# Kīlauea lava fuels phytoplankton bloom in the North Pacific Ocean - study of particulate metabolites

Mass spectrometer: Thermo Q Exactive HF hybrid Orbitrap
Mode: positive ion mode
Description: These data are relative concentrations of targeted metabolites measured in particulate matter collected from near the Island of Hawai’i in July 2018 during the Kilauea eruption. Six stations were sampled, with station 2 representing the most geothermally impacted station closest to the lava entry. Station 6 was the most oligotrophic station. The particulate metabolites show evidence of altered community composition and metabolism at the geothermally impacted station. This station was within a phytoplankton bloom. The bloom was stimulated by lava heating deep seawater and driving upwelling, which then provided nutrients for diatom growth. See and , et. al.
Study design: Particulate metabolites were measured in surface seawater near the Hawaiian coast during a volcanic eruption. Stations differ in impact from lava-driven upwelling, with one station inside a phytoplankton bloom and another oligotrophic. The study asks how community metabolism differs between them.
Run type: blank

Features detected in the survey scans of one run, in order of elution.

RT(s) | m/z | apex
427 | 102.027 | 6.0e4
427 | 297.206 | 3.9e4
428 | 242.175 | 4.3e4
428 | 210.113 | 3.3e4
428 | 558.349 | 2.1e5
429 | 156.991 | 2.4e5
429 | 229.144 | 6.2e4
429 | 148.106 | 3.4e4
430 | 198.017 | 3.6e4
430 | 99.014 | 3.6e4
430 | 90.009 | 3.7e4
431 | 111.021 | 6.1e5
431 | 188.563 | 2.1e5
431 | 99.014 | 3.7e4
431 | 211.133 | 3.4e4
432 | 197.020 | 5.5e4
432 | 115.095 | 3.1e4
432 | 102.092 | 8.3e4
432 | 315.158 | 3.9e4
432 | 185.117 | 3.3e4
432 | 156.991 | 2.5e5
432 | 169.009 | 7.8e4
432 | 153.033 | 6.3e4
432 | 243.207 | 4.4e4
432 | 111.024 | 3.2e4
433 | 102.042 | 6.1e4
434 | 171.101 | 3.2e4
434 | 602.375 | 9.7e4
434 | 253.144 | 4.6e4
435 | 156.991 | 2.4e5
435 | 158.154 | 1.8e5
435 | 184.170 | 1.3e5
435 | 275.233 | 1.1e5
435 | 252.157 | 9.1e4
435 | 166.159 | 8.0e4
435 | 357.227 | 7.4e4
435 | 337.144 | 5.8e4
435 | 217.144 | 4.8e4
435 | 189.589 | 3.9e4
435 | 99.014 | 3.9e4
435 | 199.133 | 3.7e4
435 | 222.579 | 6.1e4
435 | 149.133 | 4.7e4
435 | 153.127 | 3.7e4
436 | 111.522 | 7.5e4
436 | 199.566 | 5.9e4
436 | 168.010 | 8.3e4
437 | 111.021 | 5.8e5
437 | 197.020 | 5.1e4
438 | 102.092 | 8.4e4
438 | 197.020 | 5.2e4
438 | 157.086 | 3.3e4
438 | 188.564 | 1.8e5
438 | 141.984 | 5.3e4
438 | 99.014 | 4.1e4
438 | 295.151 | 7.6e4
439 | 95.050 | 3.0e5
439 | 646.401 | 3.8e4
440 | 122.537 | 3.2e4
440 | 90.009 | 3.4e4
440 | 102.092 | 7.2e4
441 | 111.021 | 5.8e5
441 | 156.991 | 2.3e5
441 | 342.264 | 1.8e5
441 | 223.064 | 3.8e4
442 | 156.991 | 2.3e5
442 | 356.221 | 4.9e4
442 | 315.264 | 3.8e4
443 | 141.984 | 6.1e4
443 | 356.280 | 5.5e4
443 | 220.079 | 8.3e4
443 | 171.101 | 3.6e4
443 | 173.959 | 3.3e4
443 | 197.020 | 7.6e4
444 | 94.547 | 5.8e4
444 | 90.009 | 3.1e4
444 | 156.991 | 2.2e5
444 | 101.769 | 3.3e4
444 | 111.021 | 6.1e5
444 | 188.563 | 1.9e5
444 | 357.227 | 9.9e4
444 | 222.580 | 5.7e4
444 | 238.178 | 3.6e4
444 | 112.038 | 3.4e4
445 | 216.196 | 5.1e5
445 | 198.185 | 1.0e5
445 | 181.159 | 5.3e4
445 | 157.086 | 3.8e4
445 | 102.027 | 7.0e4
445 | 99.014 | 3.9e4
445 | 282.857 | 3.4e4
446 | 185.154 | 4.1e4
446 | 167.143 | 4.4e4
447 | 209.573 | 3.2e4
447 | 188.563 | 1.7e5
447 | 111.021 | 6.6e5
447 | 260.113 | 1.0e5
447 | 222.579 | 5.9e4
447 | 99.013 | 3.2e4
448 | 200.991 | 6.1e4
449 | 157.987 | 3.6e4
449 | 188.563 | 1.7e5
449 | 152.995 | 3.9e5
449 | 169.009 | 6.9e4
449 | 94.547 | 6.9e4
449 | 299.222 | 5.7e4
449 | 297.147 | 3.7e4
449 | 198.017 | 3.3e4
450 | 202.217 | 7.8e4
450 | 122.538 | 4.0e4
450 | 144.970 | 4.0e4
450 | 139.006 | 3.2e4
450 | 122.557 | 3.1e4
450 | 188.563 | 2.3e5
450 | 119.086 | 3.3e4
450 | 144.995 | 3.2e4
451 | 237.020 | 3.3e4
451 | 149.023 | 3.8e5
451 | 300.106 | 3.6e4
451 | 95.050 | 2.9e5
451 | 123.046 | 2.2e5
452 | 468.344 | 5.6e4
452 | 111.024 | 3.4e4
452 | 123.548 | 3.2e4
452 | 156.991 | 2.4e5
452 | 141.984 | 5.8e4
453 | 286.157 | 7.7e4
453 | 112.967 | 3.2e4
454 | 186.981 | 3.5e4
454 | 94.546 | 1.1e5
454 | 111.522 | 6.7e4
454 | 99.014 | 4.4e4
454 | 330.180 | 3.6e4
455 | 102.092 | 9.4e4
455 | 141.983 | 4.7e4
455 | 131.035 | 4.0e4
455 | 102.027 | 7.4e4
455 | 122.539 | 3.6e4
456 | 102.041 | 7.7e4
456 | 111.023 | 3.2e4
456 | 329.174 | 4.1e4
457 | 209.077 | 9.3e4
457 | 112.038 | 3.5e4
458 | 295.141 | 4.9e4
459 | 167.999 | 2.0e5
459 | 99.014 | 4.1e4
460 | 111.021 | 6.3e5
460 | 222.580 | 5.7e4
460 | 198.185 | 8.0e4
460 | 102.026 | 6.2e4
461 | 125.038 | 8.4e4
461 | 214.180 | 1.9e5
461 | 197.154 | 6.3e4
462 | 489.242 | 4.4e4
462 | 99.014 | 3.9e4
463 | 113.036 | 1.0e5
463 | 102.028 | 7.5e4
463 | 102.042 | 6.7e4
463 | 112.520 | 3.2e4
463 | 169.009 | 6.9e4
464 | 222.580 | 6.1e4
464 | 146.519 | 3.2e4
464 | 111.021 | 6.1e5
464 | 156.991 | 2.5e5
464 | 157.086 | 3.4e4
465 | 303.884 | 4.1e4
465 | 189.060 | 1.2e5
465 | 198.017 | 3.3e4
465 | 180.073 | 9.5e4
465 | 190.058 | 5.7e4
465 | 259.148 | 3.8e4
465 | 99.014 | 3.2e4
466 | 208.575 | 6.1e5
466 | 196.048 | 4.4e5
466 | 156.991 | 2.6e5
466 | 319.054 | 2.2e5
466 | 370.067 | 1.5e5
466 | 380.095 | 7.9e4
466 | 141.984 | 6.3e4
466 | 122.556 | 3.8e4
466 | 162.998 | 3.1e4
466 | 122.536 | 3.1e4
466 | 167.548 | 1.1e5
466 | 274.090 | 7.0e4
466 | 102.041 | 7.3e4
466 | 348.275 | 4.4e4
466 | 302.914 | 3.7e4
466 | 144.995 | 3.4e4
467 | 149.023 | 2.8e5
467 | 279.030 | 3.3e4
467 | 209.573 | 3.3e4
467 | 176.554 | 3.6e4
468 | 111.021 | 6.1e5
468 | 169.009 | 7.2e4
469 | 166.991 | 7.3e4
469 | 124.044 | 3.3e4
469 | 111.522 | 6.6e4
469 | 94.546 | 1.2e5
469 | 99.014 | 3.8e4
470 | 357.169 | 5.1e4
470 | 276.015 | 4.6e4
470 | 188.563 | 1.7e5
470 | 304.176 | 1.7e5
470 | 309.131 | 1.4e5
470 | 195.102 | 4.3e4
470 | 113.060 | 1.0e5
470 | 253.050 | 3.7e4
471 | 416.268 | 3.7e4
471 | 99.014 | 3.5e4
471 | 111.021 | 5.9e5
471 | 102.092 | 8.7e4
471 | 122.537 | 3.5e4
471 | 144.971 | 3.2e4
471 | 290.269 | 5.0e4
472 | 197.020 | 6.5e4
472 | 167.982 | 4.2e4
472 | 155.994 | 2.7e5
473 | 188.563 | 2.0e5
473 | 153.011 | 6.8e4
473 | 141.983 | 5.2e4
473 | 99.014 | 4.0e4
473 | 178.991 | 1.4e5
473 | 102.027 | 7.4e4
474 | 90.507 | 4.0e4
474 | 265.104 | 1.8e5
474 | 111.024 | 3.8e4
474 | 257.222 | 3.8e4
475 | 198.017 | 4.6e4
475 | 262.238 | 9.4e4
475 | 208.596 | 4.2e4
475 | 171.138 | 3.3e4
476 | 222.579 | 5.9e4
476 | 272.186 | 2.9e5
476 | 156.991 | 2.2e5
476 | 300.217 | 1.2e5
476 | 195.138 | 8.9e4
476 | 94.546 | 8.4e4
476 | 111.021 | 6.4e5
476 | 90.009 | 3.8e4
477 | 348.202 | 1.6e5
477 | 111.522 | 5.6e4
478 | 188.563 | 2.0e5
478 | 353.157 | 5.5e4
478 | 163.148 | 1.2e5
478 | 245.175 | 1.1e5
478 | 182.599 | 9.3e4
478 | 208.170 | 8.1e4
478 | 209.154 | 7.2e4
478 | 303.884 | 4.7e4
478 | 124.112 | 4.5e4
478 | 138.128 | 4.3e4
478 | 364.191 | 3.6e4
478 | 176.554 | 3.4e4
478 | 297.957 | 3.2e4
478 | 266.173 | 5.0e5
478 | 198.185 | 4.8e5
478 | 289.249 | 4.5e5
478 | 180.175 | 3.3e5
478 | 181.159 | 9.9e4
478 | 227.164 | 6.5e4
478 | 323.164 | 5.8e4
479 | 111.021 | 5.5e5
479 | 124.041 | 7.6e4
479 | 325.249 | 7.5e4
479 | 358.175 | 7.4e4
479 | 243.159 | 6.0e4
479 | 236.086 | 5.1e4
479 | 304.690 | 4.7e4
480 | 188.563 | 1.6e5
480 | 319.139 | 3.2e4
480 | 104.009 | 3.9e4
480 | 351.159 | 3.8e4
480 | 130.086 | 3.3e4
480 | 162.998 | 3.2e4
480 | 111.021 | 6.1e5
480 | 94.546 | 8.9e4
480 | 231.159 | 6.8e4
480 | 269.147 | 5.7e4
481 | 237.020 | 3.8e4
481 | 195.994 | 2.0e5
481 | 359.181 | 4.4e4
482 | 218.157 | 4.2e4
482 | 157.086 | 3.6e4
482 | 144.995 | 3.6e4
482 | 111.021 | 6.1e5
482 | 149.023 | 4.7e5
482 | 190.050 | 6.1e4
482 | 228.232 | 3.5e4
482 | 123.041 | 5.4e5
482 | 94.547 | 9.3e4
482 | 102.041 | 8.8e4
482 | 122.557 | 3.6e4
482 | 110.028 | 3.4e4
482 | 139.030 | 3.2e4
483 | 311.136 | 4.6e4
483 | 183.945 | 3.4e4
483 | 172.038 | 5.2e4
483 | 156.991 | 2.5e5
483 | 188.563 | 2.0e5
483 | 103.532 | 5.0e4
483 | 179.126 | 3.1e4
484 | 131.534 | 3.0e5
485 | 193.102 | 1.1e5
485 | 389.192 | 7.8e4
485 | 219.187 | 2.8e5
485 | 188.563 | 1.9e5
485 | 199.054 | 3.2e4
485 | 99.014 | 4.2e4
486 | 190.541 | 3.8e4
486 | 90.009 | 3.3e4
486 | 430.283 | 1.4e5
487 | 331.191 | 3.9e4
487 | 396.322 | 3.7e4
488 | 431.287 | 4.8e4
488 | 99.014 | 4.0e4
488 | 94.546 | 1.1e5
488 | 251.201 | 4.7e4
488 | 432.280 | 4.9e4
488 | 122.556 | 3.6e4
488 | 144.994 | 3.4e4
489 | 156.991 | 2.1e5
489 | 188.563 | 2.0e5
489 | 102.041 | 8.0e4
489 | 197.117 | 3.4e4
489 | 179.107 | 3.3e4
490 | 111.522 | 5.9e4
490 | 90.009 | 3.4e4
490 | 214.986 | 6.0e4
491 | 101.769 | 3.4e4
491 | 304.691 | 3.4e4
491 | 199.169 | 7.4e4
491 | 285.137 | 7.2e4
491 | 218.157 | 5.0e4
492 | 156.991 | 2.2e5
492 | 222.578 | 5.9e4
492 | 181.159 | 4.6e4
492 | 99.014 | 4.1e4
492 | 172.115 | 3.7e4
492 | 181.090 | 9.9e4
492 | 90.009 | 3.7e4
492 | 331.248 | 3.6e4
493 | 102.027 | 6.7e4
494 | 271.227 | 4.6e4
494 | 111.024 | 4.0e4
494 | 116.053 | 1.3e5
494 | 147.008 | 3.5e4
494 | 99.014 | 3.4e4
495 | 141.983 | 5.1e4
496 | 156.991 | 2.3e5
496 | 122.557 | 3.4e4
496 | 171.138 | 3.2e4
497 | 325.126 | 4.2e4
497 | 95.050 | 2.2e5
497 | 183.136 | 5.7e4
497 | 230.248 | 3.8e4
497 | 101.769 | 3.5e4
497 | 102.301 | 3.2e4
497 | 225.196 | 2.9e5
497 | 188.563 | 2.0e5
497 | 183.140 | 1.2e5
498 | 90.009 | 4.1e4
498 | 141.983 | 4.9e4
498 | 198.017 | 3.7e4
499 | 90.507 | 3.5e4
499 | 156.991 | 2.1e5
499 | 269.211 | 6.1e4
499 | 224.166 | 3.3e4
499 | 274.090 | 3.3e4
500 | 111.021 | 6.0e5
500 | 141.983 | 4.2e4
500 | 122.558 | 3.6e4
501 | 99.014 | 4.5e4
501 | 184.133 | 4.5e4
502 | 95.050 | 2.3e5
502 | 340.090 | 3.4e4
502 | 102.041 | 8.2e4
502 | 102.027 | 7.1e4
502 | 283.142 | 4.6e4
502 | 160.023 | 3.6e4
503 | 188.563 | 2.2e5
503 | 344.810 | 3.2e4
503 | 268.154 | 5.2e4
503 | 223.163 | 1.9e5
503 | 141.983 | 5.1e4
503 | 173.959 | 3.1e4
504 | 149.023 | 2.7e5
504 | 95.050 | 2.3e5
504 | 111.021 | 5.6e5
504 | 131.035 | 3.5e4
504 | 392.134 | 3.4e4
505 | 141.983 | 3.9e4
505 | 99.014 | 5.4e4
505 | 192.976 | 3.2e4
506 | 282.857 | 3.2e4
506 | 156.991 | 2.3e5
506 | 209.077 | 7.5e4
506 | 222.579 | 6.4e4
506 | 214.986 | 4.8e4
506 | 99.014 | 4.5e4
506 | 157.086 | 4.3e4
